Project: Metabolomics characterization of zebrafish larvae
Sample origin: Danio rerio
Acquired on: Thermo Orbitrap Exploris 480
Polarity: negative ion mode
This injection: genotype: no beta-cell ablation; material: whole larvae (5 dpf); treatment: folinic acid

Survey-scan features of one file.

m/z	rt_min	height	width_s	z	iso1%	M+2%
481.246	6.23	1.7e5	14	2	56	-
159.030	6.23	1.6e5	5	-	-	-
267.074	6.23	1.6e5	3	-	-	-
153.086	6.23	1.5e5	5	-	-	-
209.012	6.23	1.2e5	6	-	-	-
176.056	6.23	1.1e5	3	-	-	-
319.101	6.23	1.1e5	4	-	-	-
455.130	6.23	1.0e5	5	-	-	-
702.259	6.23	9.8e4	3	-	-	-
171.041	6.23	9.3e4	3	-	-	-
261.109	6.23	7.9e4	3	-	-	-
112.015	6.23	7.5e4	11	-	-	-
142.051	6.23	7.1e4	3	-	-	-
175.061	6.23	6.9e4	5	-	-	-
74.025	6.23	6.9e4	6	-	-	-
169.014	6.23	6.0e4	7	-	-	-
264.035	6.23	5.5e4	3	-	-	-
82.029	6.23	5.4e4	5	-	-	-
215.104	6.24	3.9e5	4	-	-	-
387.053	6.24	3.8e5	4	-	-	-
217.083	6.24	3.5e5	5	-	-	-
365.071	6.24	2.8e5	4	-	-	-
96.020	6.24	2.7e5	5	-	-	-
171.030	6.24	2.5e5	5	-	-	-
116.035	6.24	2.3e5	6	-	-	-
216.018	6.24	2.1e5	3	-	-	-
391.139	6.24	1.9e5	5	-	-	-
163.025	6.24	1.9e5	5	-	-	-
293.081	6.24	1.8e5	3	-	-	-
482.254	6.24	1.5e5	10	-	-	-
316.069	6.24	1.5e5	3	-	-	-
340.224	6.24	1.4e5	5	-	-	-
370.120	6.24	1.1e5	6	-	-	-
414.236	6.24	1.1e5	4	-	-	-
397.246	6.24	1.0e5	4	-	-	-
302.212	6.24	9.4e4	5	-	-	-
544.128	6.24	9.3e4	3	-	-	-
242.078	6.24	8.9e4	4	-	-	-
441.272	6.24	8.8e4	3	-	-	-
166.013	6.24	8.2e4	3	-	-	-
418.137	6.24	7.9e4	7	-	-	-
446.097	6.24	7.6e4	3	-	-	-
314.209	6.24	7.6e4	3	-	-	-
255.089	6.24	7.1e4	7	-	-	-
494.254	6.24	6.9e4	15	-	-	-
144.067	6.24	6.8e4	5	-	-	-
393.136	6.24	6.8e4	6	-	-	-
118.016	6.24	6.4e4	14	-	-	-
158.939	6.24	6.3e4	20	-	-	-
190.054	6.24	6.2e4	3	-	-	-
377.145	6.24	5.5e4	4	-	-	-
203.964	6.24	5.5e4	3	-	-	-
149.046	6.24	5.5e4	11	-	-	-
116.026	6.24	5.4e4	7	-	-	-
223.082	6.24	5.3e4	3	-	-	-
85.030	6.25	5.8e5	6	-	-	-
111.009	6.25	5.3e5	7	-	-	-
179.056	6.25	2.5e5	5	-	-	-
300.193	6.25	2.4e5	4	-	-	-
178.026	6.25	2.3e5	5	-	-	-
199.072	6.25	1.7e5	4	-	-	-
259.013	6.25	1.1e5	5	-	-	-
192.052	6.25	1.0e5	7	-	-	-
250.019	6.25	9.5e4	4	-	-	-
265.119	6.25	9.4e4	4	-	-	-
318.062	6.25	8.9e4	4	-	-	-
506.262	6.25	7.9e4	4	-	-	-
138.020	6.25	7.0e4	5	-	-	-
157.025	6.25	5.6e4	4	-	-	-
203.092	6.25	5.5e4	8	-	-	-
221.093	6.26	2.0e5	4	-	-	-
167.061	6.26	1.8e5	4	-	-	-
247.112	6.26	1.8e5	4	-	-	-
225.088	6.26	1.4e5	5	-	-	-
134.036	6.26	1.2e5	7	-	-	-
189.040	6.26	1.1e5	5	-	-	-
762.944	6.26	1.1e5	3	-	-	-
119.026	6.26	1.0e5	4	-	-	-
588.143	6.26	1.0e5	5	-	-	-
429.091	6.26	7.5e4	5	-	-	-
775.951	6.26	6.1e4	3	2	130	-
151.056	6.26	5.6e4	4	-	-	-
343.123	6.28	3.6e5	5	-	-	-
199.038	6.28	3.4e5	5	-	-	-
244.015	6.28	2.5e5	5	-	-	-
96.970	6.28	2.5e5	45	-	-	-
279.135	6.28	2.1e5	4	-	-	-
317.126	6.28	1.8e5	3	-	-	-
250.058	6.28	1.5e5	5	-	-	-
474.236	6.28	1.3e5	4	-	-	-
330.204	6.28	1.2e5	5	-	-	-
734.912	6.28	1.1e5	3	2	47	-
326.054	6.28	1.1e5	4	-	-	-
350.109	6.28	9.3e4	5	-	-	-
342.120	6.28	7.2e4	4	-	-	-
234.124	6.28	6.0e4	3	-	-	-
185.004	6.28	5.6e4	5	-	-	-
251.104	6.29	2.0e5	7	-	-	-
346.078	6.29	1.7e5	3	1	25	-
108.029	6.29	9.2e4	7	-	-	-
286.177	6.29	8.7e4	7	-	-	-
394.103	6.29	6.7e4	3	-	-	-
261.125	6.29	6.5e4	4	-	-	-
770.943	6.29	6.3e4	3	2	62	-
720.897	6.30	4.9e5	4	2	71	-
215.140	6.30	3.0e5	4	-	-	-
180.053	6.30	2.6e5	11	-	-	-
385.246	6.30	2.2e5	4	1	17	-
134.049	6.30	1.8e5	4	-	-	-
304.034	6.30	1.3e5	10	-	-	-
160.043	6.30	8.1e4	6	-	-	-
257.078	6.30	5.9e4	3	-	-	-
242.034	6.31	5.9e5	5	-	-	-
227.961	6.31	2.1e5	4	-	-	-
728.894	6.31	1.9e5	4	2	61	-
272.057	6.31	1.7e5	4	-	-	-
292.130	6.31	1.5e5	4	-	-	-
320.062	6.31	1.4e5	5	-	-	-
195.061	6.31	1.4e5	5	-	-	-
316.188	6.31	1.2e5	5	-	-	-
177.050	6.31	9.7e4	6	-	-	-
290.115	6.31	8.6e4	5	-	-	-
374.081	6.31	8.3e4	15	-	-	-
227.168	6.31	7.9e4	3	-	-	-
400.090	6.31	5.8e4	5	-	-	-
302.052	6.31	5.6e4	5	-	-	-
405.104	6.32	3.8e5	16	1	17	-
210.104	6.32	2.1e5	3	-	-	-
388.091	6.32	1.3e5	6	-	-	-
229.083	6.32	1.2e5	5	-	-	-
256.109	6.32	1.2e5	3	-	-	-
344.040	6.32	1.1e5	13	-	-	-
253.110	6.32	9.4e4	4	-	-	-
326.209	6.32	8.9e4	5	-	-	-
200.023	6.32	7.8e4	3	-	-	-
202.029	6.33	5.2e5	4	-	-	-
247.094	6.33	3.5e5	6	1	12	15
308.138	6.33	1.2e5	3	-	-	-
738.400	6.33	5.6e4	9	-	-	-
121.037	6.34	3.1e5	10	-	-	-
387.134	6.34	3.0e5	5	1	18	-
287.052	6.34	1.8e5	6	-	-	-
278.115	6.34	7.1e4	5	-	-	-
235.067	6.34	5.3e4	12	-	-	-
134.895	6.36	3.8e5	16	-	-	-
252.074	6.36	3.8e5	9	1	14	-
123.037	6.36	3.3e5	7	-	-	-
136.892	6.36	1.3e5	14	-	-	-
121.025	6.36	1.1e5	10	-	-	-
178.991	6.36	8.8e4	14	-	-	-
255.009	6.36	6.9e4	15	-	-	-
373.078	6.37	4.3e5	17	-	-	-
206.093	6.37	1.6e5	7	-	-	-
887.449	6.37	1.5e5	8	2	80	-
401.183	6.37	1.0e5	5	-	-	-
341.054	6.37	9.8e4	13	-	-	-
75.036	6.37	9.5e4	9	-	-	-
203.036	6.37	7.7e4	12	-	-	-
261.041	6.37	7.4e4	9	-	-	-
197.022	6.37	6.5e4	5	-	-	-
307.049	6.37	6.3e4	12	-	-	-
280.032	6.37	5.8e4	9	-	-	-
73.030	6.37	5.8e4	13	-	-	-
103.022	6.38	4.2e5	7	-	-	-
161.046	6.38	3.3e5	12	-	-	-
305.081	6.38	3.3e5	7	1	18	-
264.051	6.38	1.5e5	9	-	-	-
271.023	6.38	1.0e5	12	-	-	-
281.114	6.38	7.6e4	4	-	-	-
296.152	6.38	5.4e4	3	-	-	-
288.120	6.38	5.3e4	12	-	-	-
119.026	6.39	4.7e5	10	-	-	-
441.080	6.39	3.3e5	10	1	23	37
325.060	6.39	2.7e5	14	1	12	-
189.020	6.39	1.9e5	12	-	-	-
287.037	6.39	1.1e5	10	-	-	-
527.144	6.39	9.6e4	11	-	-	-
218.963	6.39	5.3e4	13	-	-	-
231.135	6.40	3.5e5	9	1	15	-
297.090	6.40	2.6e5	7	-	-	-
319.097	6.40	2.0e5	7	-	-	-
339.075	6.40	1.8e5	14	-	-	-
240.993	6.40	1.4e5	14	-	-	-
221.958	6.40	1.2e5	7	-	-	-
283.069	6.40	1.1e5	5	-	-	-
219.955	6.40	8.7e4	7	-	-	-
281.029	6.40	8.5e4	9	-	-	-
357.214	6.40	6.3e4	7	-	-	-
135.895	6.40	5.5e4	14	-	-	-
235.109	6.41	7.4e4	5	-	-	-
304.138	6.41	6.5e4	7	-	-	-
201.125	6.42	4.0e5	5	1	13	-
280.086	6.42	2.3e5	7	-	-	-
179.038	6.42	1.1e5	20	-	-	-
173.057	6.43	1.4e5	5	-	-	-
239.044	6.43	6.0e4	4	-	-	-
189.008	6.43	5.6e4	12	-	-	-
203.067	6.45	3.8e5	6	1	10	-
223.028	6.45	8.9e4	5	-	-	-
212.149	6.45	5.9e4	5	-	-	-
